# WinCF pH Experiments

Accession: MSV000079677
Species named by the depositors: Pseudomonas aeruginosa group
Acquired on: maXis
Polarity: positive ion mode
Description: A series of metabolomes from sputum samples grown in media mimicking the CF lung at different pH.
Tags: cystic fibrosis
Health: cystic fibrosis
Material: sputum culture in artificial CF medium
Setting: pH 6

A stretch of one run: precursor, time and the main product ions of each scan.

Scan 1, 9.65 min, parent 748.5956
184.072, 100
385.281, 16
185.071, 14
605.542, 12
746.612, 7
364.247, 6
480.503, 6
606.555, 5
97.066, 5
249.148, 5
233.236, 5
440.415, 5
337.277, 5
135.114, 4
309.160, 4
705.486, 4
104.110, 4
307.188, 4
97.101, 4
272.139, 4
266.177, 4
473.425, 4

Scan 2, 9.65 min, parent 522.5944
480.509, 100
522.592, 76
520.579, 65
282.317, 34
254.280, 33
480.588, 23
272.288, 18
481.515, 16
282.290, 15
270.283, 13
273.291, 13
480.653, 13
491.438, 12
506.507, 11
119.044, 11
519.487, 11
237.037, 11
283.321, 11
308.297, 11
502.373, 11
198.076, 11
386.424, 10

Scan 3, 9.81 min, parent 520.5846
520.583, 100
320.333, 27
480.506, 26
254.287, 22
270.315, 21
98.993, 19
449.448, 17
516.900, 17
518.408, 17
257.261, 16
111.065, 15
167.136, 15
504.525, 15
478.330, 14
237.227, 14
215.183, 14
357.355, 14
52.017, 14
278.081, 14
462.376, 13
475.386, 13
129.104, 13

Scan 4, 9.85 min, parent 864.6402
540.536, 100
522.526, 73
520.510, 44
264.270, 43
184.073, 36
521.507, 32
541.538, 30
725.562, 27
510.562, 26
285.298, 25
502.489, 23
494.569, 23
284.293, 23
419.353, 22
265.276, 22
542.542, 19
302.306, 18
413.247, 18
282.290, 17
523.519, 17
729.553, 16
494.605, 16

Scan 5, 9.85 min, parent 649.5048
649.503, 100
264.268, 83
647.488, 73
646.645, 29
587.448, 26
647.571, 24
286.308, 24
589.432, 23
383.282, 22
265.271, 21
590.481, 20
477.484, 18
628.634, 17
252.270, 17
283.279, 16
233.109, 16
305.280, 15
589.479, 15
284.305, 14
174.152, 14
339.292, 14
647.639, 14

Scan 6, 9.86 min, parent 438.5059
438.505, 100
436.488, 11
123.121, 10
199.130, 9
226.244, 9
202.219, 9
137.095, 8
193.189, 8
346.223, 8
436.458, 8
94.043, 8
242.289, 8
281.309, 8
302.186, 8
272.302, 8
163.144, 8
240.266, 8
133.084, 7
172.073, 7
436.227, 7
338.200, 7
186.219, 7

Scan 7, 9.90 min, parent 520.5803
520.581, 100
481.517, 30
361.265, 22
518.387, 22
461.537, 21
224.021, 21
271.315, 21
377.261, 21
92.014, 20
304.265, 19
237.221, 19
275.075, 19
276.194, 19
286.319, 19
142.092, 18
145.098, 18
233.200, 18
284.243, 18
464.536, 18
264.267, 18
518.853, 18
249.136, 17

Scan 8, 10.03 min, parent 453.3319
187.035, 100
188.036, 23
109.100, 18
205.047, 17
395.399, 14
436.495, 13
453.329, 9
254.291, 9
366.059, 8
197.120, 7
226.252, 7
151.150, 6
202.212, 6
171.952, 6
258.316, 6
212.229, 6
227.266, 6
205.157, 6
451.348, 6
283.319, 5
125.127, 5
221.218, 5

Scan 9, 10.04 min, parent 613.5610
613.563, 100
223.171, 14
611.484, 12
335.268, 11
307.310, 11
123.088, 10
282.308, 10
359.381, 9
284.332, 9
399.262, 9
120.092, 9
303.190, 9
554.587, 9
139.117, 9
165.129, 9
429.335, 9
135.123, 9
611.553, 9
109.084, 9
182.099, 8
356.253, 8
257.987, 8

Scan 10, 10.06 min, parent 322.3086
322.309, 100
320.195, 7
279.201, 7
145.102, 6
131.060, 6
279.134, 6
254.789, 6
149.099, 6
209.119, 6
218.122, 6
224.122, 6
110.062, 5
226.117, 5
97.052, 5
298.900, 5
313.850, 5
137.020, 5
153.104, 5
174.096, 5
219.048, 5
187.103, 5
123.081, 5

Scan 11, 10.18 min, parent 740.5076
164.007, 100
475.304, 62
419.235, 61
740.513, 53
695.462, 39
601.507, 35
221.152, 34
286.306, 33
184.080, 33
120.967, 30
510.560, 29
738.775, 27
420.236, 26
523.595, 26
363.175, 25
697.470, 23
145.119, 22
178.119, 22
599.500, 21
600.507, 21
738.500, 20
222.155, 20

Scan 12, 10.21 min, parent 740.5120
164.008, 100
738.491, 21
120.967, 20
599.501, 13
738.765, 12
286.344, 12
450.880, 12
740.515, 12
221.156, 12
313.318, 11
421.288, 11
243.221, 11
597.491, 11
288.953, 10
695.443, 10
205.120, 10
420.240, 10
132.099, 10
578.536, 10
189.192, 10
216.926, 10
595.381, 10

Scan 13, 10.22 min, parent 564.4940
282.277, 100
299.300, 81
503.446, 77
282.317, 75
249.180, 58
310.315, 53
561.436, 46
562.435, 44
284.290, 41
502.400, 41
327.344, 40
501.383, 40
283.283, 35
309.327, 32
501.497, 31
300.306, 31
264.271, 30
277.180, 28
504.454, 27
519.469, 27
562.396, 27
562.484, 26

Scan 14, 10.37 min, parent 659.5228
659.520, 100
233.224, 22
106.050, 16
309.257, 14
298.264, 13
188.073, 13
107.053, 11
601.471, 11
431.309, 10
187.074, 10
281.259, 10
297.288, 10
186.121, 10
579.739, 10
132.100, 10
310.259, 9
429.369, 9
308.940, 9
319.247, 9
266.918, 9
524.620, 9
108.063, 9

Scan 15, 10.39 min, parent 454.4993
454.501, 100
452.520, 37
254.280, 24
226.252, 20
436.486, 18
230.248, 13
198.221, 11
282.313, 8
258.277, 7
437.489, 7
202.214, 6
350.381, 5
255.284, 5
227.257, 4
371.386, 4
124.837, 3
438.438, 3
125.146, 3
128.004, 3
214.082, 3
310.352, 3
408.378, 3

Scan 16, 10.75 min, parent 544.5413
283.262, 100
284.264, 21
542.563, 19
265.180, 17
132.104, 16
351.370, 16
232.972, 15
120.971, 15
340.384, 14
279.164, 14
497.453, 14
195.113, 14
250.149, 13
286.260, 13
122.082, 13
124.036, 13
238.164, 12
206.123, 12
265.271, 12
499.423, 12
276.276, 12
500.450, 12

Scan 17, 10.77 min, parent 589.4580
531.466, 100
308.293, 84
529.445, 73
530.432, 45
310.311, 43
471.440, 40
148.980, 38
338.336, 37
557.446, 35
97.103, 34
263.195, 34
587.583, 33
327.326, 32
110.093, 31
132.099, 31
279.171, 31
521.141, 30
505.523, 29
587.469, 29
121.096, 28
125.079, 28
163.001, 27

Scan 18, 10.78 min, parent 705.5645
184.073, 100
705.559, 22
703.535, 21
703.608, 19
522.595, 13
133.086, 8
643.483, 6
510.552, 6
309.295, 6
185.110, 5
111.122, 5
317.331, 5
292.240, 5
434.370, 5
577.680, 5
174.149, 4
544.568, 4
149.136, 4
273.228, 4
144.120, 4
346.236, 4
455.507, 4

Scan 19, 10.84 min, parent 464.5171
464.523, 100
268.296, 78
214.254, 68
166.097, 65
239.254, 49
413.443, 49
445.406, 46
449.493, 46
142.989, 45
137.097, 44
230.243, 44
324.182, 44
358.200, 43
448.453, 41
153.121, 40
215.258, 40
375.264, 40
455.952, 40
171.135, 39
226.252, 39
419.304, 39
191.174, 38

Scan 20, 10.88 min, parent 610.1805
355.069, 100
239.094, 43
282.313, 37
356.069, 30
357.063, 25
285.006, 22
418.988, 21
300.058, 20
608.615, 17
149.043, 17
415.031, 16
299.058, 15
281.055, 12
301.059, 12
237.108, 11
489.056, 11
483.518, 11
539.577, 10
373.090, 10
266.999, 10
241.086, 9
591.622, 9

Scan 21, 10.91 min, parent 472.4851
472.487, 100
470.376, 75
470.513, 17
469.526, 17
320.060, 14
290.151, 12
208.967, 11
202.128, 11
226.243, 11
456.456, 11
259.135, 10
468.236, 10
316.309, 10
451.488, 10
466.293, 10
178.087, 9
205.188, 9
407.386, 9
431.475, 9
427.340, 9
255.294, 9
410.312, 9

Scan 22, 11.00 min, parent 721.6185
607.487, 100
663.558, 63
551.410, 55
685.544, 40
664.564, 31
552.430, 28
608.487, 25
495.347, 21
184.103, 19
577.601, 17
718.710, 12
339.334, 11
560.589, 11
606.474, 10
609.492, 10
181.142, 10
137.176, 10
719.668, 10
522.713, 10
721.618, 10
121.115, 9
415.462, 9

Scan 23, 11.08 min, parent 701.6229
184.130, 100
701.627, 25
685.658, 17
308.344, 15
413.420, 14
183.830, 13
185.132, 11
630.260, 11
167.156, 10
683.069, 9
109.142, 9
298.374, 9
686.638, 9
315.812, 8
485.660, 8
641.706, 8
687.605, 8
251.306, 8
283.348, 8
186.126, 8
549.628, 8
685.518, 8

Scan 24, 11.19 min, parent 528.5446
525.602, 100
526.591, 40
528.548, 36
269.307, 22
526.528, 21
282.315, 14
255.283, 12
525.669, 11
283.313, 11
272.322, 10
257.301, 9
304.906, 9
254.281, 8
511.920, 8
100.017, 8
293.178, 8
484.499, 8
121.096, 8
483.362, 8
524.595, 8
512.535, 7
89.013, 7

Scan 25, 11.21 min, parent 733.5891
184.069, 100
733.584, 45
731.540, 35
185.082, 24
522.534, 20
522.601, 17
731.610, 16
523.575, 15
141.072, 15
606.999, 15
482.523, 14
455.941, 14
123.130, 14
560.494, 13
254.126, 13
125.081, 12
673.573, 12
124.084, 12
272.161, 12
402.406, 12
567.548, 12
671.509, 12

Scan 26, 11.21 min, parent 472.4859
472.485, 100
470.376, 49
469.510, 19
103.868, 12
470.470, 11
454.457, 10
241.263, 10
282.314, 10
363.371, 10
131.071, 9
226.252, 9
259.285, 9
389.335, 8
301.176, 8
254.275, 8
295.036, 8
80.082, 8
245.256, 8
334.053, 8
148.069, 8
313.187, 8
322.240, 7

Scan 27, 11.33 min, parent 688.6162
688.619, 100
686.606, 71
685.438, 30
619.526, 20
538.576, 17
257.182, 16
164.958, 15
95.084, 15
686.476, 13
97.077, 13
366.149, 13
166.093, 12
179.112, 12
370.207, 12
685.656, 12
466.532, 12
508.583, 12
221.241, 12
405.353, 12
167.066, 11
686.430, 11
364.261, 11

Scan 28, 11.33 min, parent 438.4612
438.462, 100
214.212, 19
270.278, 13
213.110, 8
166.096, 8
123.112, 8
237.137, 8
284.258, 8
436.804, 8
242.251, 7
109.100, 7
243.248, 7
254.274, 7
200.190, 7
214.260, 6
263.178, 6
225.218, 6
121.100, 6
290.990, 6
384.306, 6
216.226, 6
237.085, 6

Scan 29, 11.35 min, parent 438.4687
438.472, 100
270.280, 12
284.297, 10
242.248, 10
159.125, 9
228.276, 9
425.697, 9
214.218, 8
326.334, 8
170.193, 8
186.186, 8
395.327, 8
200.198, 8
166.098, 7
107.090, 7
393.188, 7
261.118, 7
243.285, 6
436.174, 6
191.109, 6
133.098, 6
215.227, 6

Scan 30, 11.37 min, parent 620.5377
618.598, 100
620.534, 90
264.271, 55
282.323, 43
618.509, 34
617.482, 29
617.490, 29
265.248, 26
492.548, 25
559.514, 24
560.512, 24
313.276, 24
254.283, 21
493.560, 20
520.584, 19
125.080, 18
247.209, 18
561.505, 17
617.586, 17
163.074, 16
359.298, 16
566.584, 16

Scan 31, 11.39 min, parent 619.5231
619.527, 100
617.481, 38
557.448, 23
559.498, 19
264.265, 16
268.291, 16
492.551, 14
562.579, 14
102.097, 13
362.301, 12
284.305, 12
341.307, 11
125.143, 11
165.165, 11
557.508, 11
124.086, 10
303.307, 10
254.284, 10
369.157, 10
523.595, 10
454.526, 9
98.078, 9

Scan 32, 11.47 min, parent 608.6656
282.315, 100
283.323, 42
250.257, 29
264.265, 28
520.581, 27
521.576, 20
268.299, 18
283.262, 18
310.349, 15
605.587, 14
590.594, 13
252.258, 12
605.550, 12
255.230, 12
594.340, 11
224.236, 11
338.012, 11
270.323, 11
440.036, 11
466.554, 11
492.553, 11
370.355, 10

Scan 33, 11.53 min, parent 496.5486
496.551, 100
494.572, 34
268.303, 12
282.315, 9
254.286, 8
478.535, 8
479.547, 7
493.559, 6
258.278, 6
284.295, 5
206.202, 4
167.107, 4
296.333, 4
240.273, 4
253.150, 4
299.175, 4
455.497, 4
353.105, 4
481.141, 4
226.251, 3
366.402, 3
271.060, 3

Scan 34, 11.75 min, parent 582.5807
582.584, 100
254.282, 77
282.312, 75
255.286, 50
493.546, 41
311.291, 41
298.302, 36
492.545, 33
312.294, 32
522.609, 30
562.579, 28
283.316, 27
254.310, 24
525.579, 19
520.594, 17
257.984, 16
169.159, 16
240.263, 15
268.318, 15
181.204, 15
184.197, 15
254.817, 15

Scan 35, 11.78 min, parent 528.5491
525.604, 100
528.549, 45
526.606, 38
283.314, 26
268.298, 14
271.322, 14
282.317, 13
525.679, 13
526.524, 11
322.361, 11
247.196, 10
507.518, 9
155.174, 9
291.968, 9
499.489, 9
272.293, 9
263.082, 8
154.139, 8
274.293, 8
255.284, 8
272.325, 8
481.441, 8

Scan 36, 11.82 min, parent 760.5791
184.072, 100
760.574, 24
522.597, 15
523.601, 14
466.524, 12
146.983, 12
183.120, 11
757.670, 11
532.552, 10
138.066, 10
167.972, 10
700.624, 10
230.095, 9
571.349, 9
337.131, 9
292.288, 9
676.635, 8
690.593, 8
757.588, 8
452.296, 8
482.518, 8
698.642, 8

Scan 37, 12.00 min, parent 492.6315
490.577, 100
124.112, 84
95.102, 81
167.157, 75
256.305, 73
286.354, 67
262.991, 66
264.883, 66
411.266, 66
303.327, 65
109.094, 62
166.134, 61
296.365, 61
109.121, 60
385.694, 60
450.296, 60
182.223, 59
258.326, 58
244.308, 57
245.166, 56
355.255, 55
237.177, 52

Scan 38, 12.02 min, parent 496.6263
268.338, 100
258.316, 71
244.304, 70
254.320, 43
475.369, 41
198.248, 40
165.193, 39
97.119, 38
259.323, 37
296.368, 37
493.023, 37
448.775, 35
300.337, 34
452.552, 34
125.151, 34
257.144, 34
486.543, 34
185.019, 32
125.841, 32
493.792, 32
307.263, 30
163.099, 30

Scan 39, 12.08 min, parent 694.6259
694.624, 100
146.064, 19
520.574, 17
538.609, 17
539.533, 16
692.732, 15
128.071, 14
691.791, 14
254.294, 14
282.301, 13
480.556, 13
307.302, 13
349.353, 13
539.616, 13
116.074, 12
150.974, 12
221.162, 12
298.313, 12
522.596, 11
207.997, 11
219.048, 11
233.114, 11

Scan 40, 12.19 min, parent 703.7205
184.100, 100
703.717, 52
701.683, 26
641.700, 19
139.167, 14
87.059, 13
549.194, 12
185.101, 12
191.137, 12
264.311, 11
522.661, 11
164.920, 11
208.034, 11
700.784, 10
701.865, 10
311.227, 10
334.240, 10
700.751, 10
111.107, 10
307.367, 10
380.266, 10
409.280, 9

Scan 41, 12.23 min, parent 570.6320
311.341, 100
312.344, 22
104.084, 14
284.329, 13
530.616, 13
265.309, 11
283.328, 10
419.494, 10
550.410, 10
174.005, 9
133.109, 9
123.103, 9
354.393, 9
260.303, 8
264.308, 8
237.012, 8
289.295, 8
175.140, 8
122.117, 8
177.143, 8
243.166, 8
568.324, 8

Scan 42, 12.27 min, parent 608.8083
520.689, 100
608.812, 46
222.077, 42
606.797, 38
344.298, 35
538.710, 33
111.145, 32
325.405, 31
352.417, 30
214.174, 30
572.540, 30
605.837, 30
125.158, 29
548.728, 29
159.002, 28
177.092, 28
248.311, 28
555.731, 27
239.254, 27
345.295, 26
408.487, 26
305.379, 25

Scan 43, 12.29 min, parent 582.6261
582.630, 100
282.336, 76
254.305, 59
311.318, 54
298.334, 42
268.313, 19
256.312, 15
312.325, 15
255.305, 13
520.622, 12
492.587, 12
493.587, 12
283.340, 12
580.665, 10
510.598, 10
256.283, 9
190.132, 9
428.431, 8
270.297, 8
285.315, 8
299.891, 8
351.193, 8

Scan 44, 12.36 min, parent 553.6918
511.657, 100
535.659, 81
550.719, 72
144.101, 65
551.379, 65
188.090, 63
262.888, 62
286.344, 60
333.271, 59
135.134, 57
255.320, 57
270.316, 57
553.699, 57
283.308, 56
177.187, 56
249.214, 56
551.482, 55
298.363, 53
509.731, 53
508.732, 52
264.308, 50
551.718, 50

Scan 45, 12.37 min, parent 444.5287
444.530, 100
111.140, 13
124.108, 12
107.072, 11
425.522, 11
305.304, 11
175.113, 10
263.229, 10
135.083, 9
172.135, 9
273.181, 9
291.232, 9
321.260, 8
403.367, 8
442.397, 8
401.405, 7
165.142, 6
220.180, 6
356.354, 6
352.249, 6
399.396, 6

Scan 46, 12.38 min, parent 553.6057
508.544, 100
509.547, 45
254.284, 30
551.625, 27
282.313, 21
492.557, 19
277.157, 15
268.301, 15
284.321, 14
464.510, 13
296.325, 13
310.336, 13
510.558, 12
203.068, 12
340.357, 12
504.561, 11
550.643, 11
239.234, 11
351.234, 11
270.302, 10
550.592, 10
226.269, 10

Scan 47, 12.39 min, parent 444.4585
444.455, 100
399.241, 15
273.174, 13
400.298, 12
125.135, 12
265.067, 11
123.120, 11
207.022, 10
338.371, 10
333.333, 10
287.153, 9
325.132, 9
296.183, 9
427.696, 9
305.099, 8
124.094, 8
403.191, 7
318.723, 7
289.313, 7
152.815, 6

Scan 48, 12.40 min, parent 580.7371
298.365, 100
311.347, 66
310.358, 57
580.741, 43
339.392, 38
520.678, 36
521.680, 36
151.174, 34
299.370, 31
562.693, 30
147.144, 27
133.107, 25
119.109, 24
301.209, 24
522.696, 24
478.717, 23
256.311, 23
284.345, 23
511.665, 23
199.925, 22
399.182, 22
316.354, 22

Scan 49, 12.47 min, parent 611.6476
611.654, 100
102.142, 20
311.344, 19
520.666, 17
590.689, 16
608.693, 14
591.844, 13
297.337, 12
572.553, 12
521.677, 12
125.162, 12
279.049, 12
608.760, 11
609.785, 11
202.181, 11
242.290, 11
299.112, 10
145.143, 10
109.094, 10
306.327, 10
609.446, 9
310.366, 9

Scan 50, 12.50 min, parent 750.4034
709.378, 100
711.380, 70
710.378, 50
712.389, 34
709.500, 15
480.557, 14
605.547, 11
109.103, 10
184.070, 10
154.053, 10
364.248, 10
264.274, 9
132.106, 9
747.634, 9
158.963, 9
728.390, 9
240.151, 9
375.348, 9
522.603, 9
239.193, 8
454.494, 8
662.466, 8

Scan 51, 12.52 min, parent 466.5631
466.564, 100
242.280, 9
256.300, 7
312.361, 5
228.263, 4
258.312, 4
190.212, 4
105.053, 3
303.372, 3
214.249, 3
270.321, 3
282.354, 3
370.670, 3
173.183, 3
237.189, 3
427.428, 3
165.196, 3
262.819, 3
434.340, 3
464.047, 3
196.894, 3
209.212, 3

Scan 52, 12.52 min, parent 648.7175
264.306, 100
282.317, 56
252.301, 27
265.308, 23
138.125, 13
523.679, 11
587.624, 11
253.312, 10
648.721, 10
646.693, 9
98.088, 9
125.123, 9
138.923, 9
255.072, 8
139.104, 8
189.927, 8
264.181, 8
308.329, 8
143.101, 8
539.678, 7
239.177, 7
139.167, 7

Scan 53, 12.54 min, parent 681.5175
681.520, 100
381.190, 35
382.196, 15
401.274, 14
189.191, 13
147.139, 11
325.119, 11
383.194, 10
457.246, 7
678.818, 7
326.128, 6
457.349, 6
327.123, 6
463.224, 6
399.210, 5
515.325, 5
264.299, 5
265.309, 5
268.299, 5
328.354, 5
111.133, 5
439.258, 5

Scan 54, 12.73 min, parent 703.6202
184.073, 100
703.627, 52
700.622, 29
701.602, 24
701.564, 22
522.588, 20
641.570, 20
701.579, 20
494.573, 20
103.938, 19
124.087, 17
643.608, 16
185.075, 16
296.309, 16
132.109, 16
138.100, 15
166.090, 14
155.185, 14
173.154, 14
523.633, 14
606.597, 14
297.278, 13

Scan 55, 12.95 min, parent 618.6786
264.304, 100
616.668, 39
252.297, 26
282.314, 24
361.348, 15
211.246, 15
292.338, 14
256.289, 13
264.226, 13
133.102, 13
615.619, 13
387.352, 12
240.263, 12
327.236, 12
116.082, 12
296.328, 12
163.163, 12
490.356, 12
487.757, 11
608.314, 11
139.101, 11
294.326, 11

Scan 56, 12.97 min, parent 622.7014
264.305, 100
282.319, 27
265.309, 27
252.303, 15
283.325, 11
254.318, 8
586.664, 8
340.406, 6
620.648, 5
619.704, 5
296.366, 5
292.337, 5
604.702, 4
262.260, 4
619.613, 3
109.120, 3
520.649, 3
587.688, 3
266.312, 3
95.098, 3
236.261, 3
264.868, 3

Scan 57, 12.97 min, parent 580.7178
254.320, 100
536.656, 45
255.321, 24
298.355, 24
520.652, 21
510.622, 20
296.339, 19
537.654, 17
255.874, 15
521.654, 15
258.124, 14
278.315, 14
562.627, 13
240.289, 12
227.237, 11
269.339, 11
399.364, 11
133.100, 11
309.228, 11
454.558, 11
179.202, 11
326.368, 11

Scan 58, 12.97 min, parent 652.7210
264.305, 100
252.303, 42
282.316, 33
265.309, 29
616.720, 18
163.129, 12
125.081, 12
111.131, 11
619.726, 11
283.321, 11
617.734, 10
253.315, 10
352.409, 10
247.282, 10
633.689, 10
347.378, 9
241.289, 9
537.660, 9
521.672, 9
601.707, 9
247.307, 9
364.312, 8

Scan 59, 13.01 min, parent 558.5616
558.567, 100
556.585, 24
499.453, 15
515.404, 14
555.620, 14
120.990, 12
181.077, 12
273.105, 12
283.116, 12
278.217, 12
524.527, 12
556.296, 12
167.134, 12
437.183, 12
540.928, 11
240.272, 11
301.134, 11
555.448, 11
111.118, 11
467.362, 11
499.258, 10
252.268, 10

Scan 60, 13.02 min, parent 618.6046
264.271, 100
618.608, 55
615.548, 18
252.269, 17
616.596, 16
492.561, 15
570.507, 14
188.104, 13
361.305, 13
133.087, 13
254.813, 12
536.660, 11
248.212, 11
464.988, 10
176.118, 10
280.287, 10
469.039, 10
294.281, 10
205.110, 10
214.237, 10
291.240, 10
238.903, 10

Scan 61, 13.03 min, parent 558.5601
558.560, 100
556.580, 37
514.392, 22
250.144, 21
357.141, 20
165.103, 18
166.095, 18
495.565, 18
273.151, 17
247.214, 17
240.278, 17
360.115, 17
555.554, 17
556.127, 15
369.344, 15
207.024, 14
555.645, 14
198.222, 14
288.124, 14
315.760, 14
501.502, 14
97.097, 13

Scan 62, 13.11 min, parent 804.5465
184.072, 100
804.547, 17
185.079, 16
745.476, 15
746.487, 13
622.490, 13
522.581, 12
124.996, 11
801.607, 11
111.056, 11
166.086, 11
494.558, 11
782.595, 11
269.142, 10
640.622, 10
147.115, 10
510.571, 10
625.508, 10
216.923, 9
241.247, 9
400.840, 9
406.768, 9

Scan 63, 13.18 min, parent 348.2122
230.140, 100
148.085, 32
231.150, 19
206.137, 16
184.068, 11
189.109, 11
305.167, 11
167.082, 10
232.118, 8
260.115, 8
320.174, 8
190.090, 8
178.109, 8
124.085, 7
264.270, 7
208.117, 7
187.147, 7
288.140, 7
165.120, 7
137.055, 7
135.093, 7
210.104, 7

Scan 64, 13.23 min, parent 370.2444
124.088, 100
148.084, 22
125.072, 16
162.852, 15
164.931, 15
189.110, 13
111.038, 12
324.330, 12
269.269, 11
324.375, 11
205.098, 11
323.005, 11
213.114, 11
117.866, 10
231.125, 10
271.173, 10
313.200, 10
152.115, 10
207.141, 10
145.131, 9
239.015, 9
256.114, 9

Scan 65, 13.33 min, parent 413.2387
371.261, 100
371.771, 69
380.270, 61
362.257, 58
380.771, 25
264.268, 23
389.265, 20
362.765, 19
347.185, 17
391.779, 17
381.776, 16
258.040, 16
261.154, 15
343.199, 14
371.339, 14
216.978, 13
355.901, 13
349.907, 13
341.232, 13
395.779, 11
319.198, 11
344.005, 11
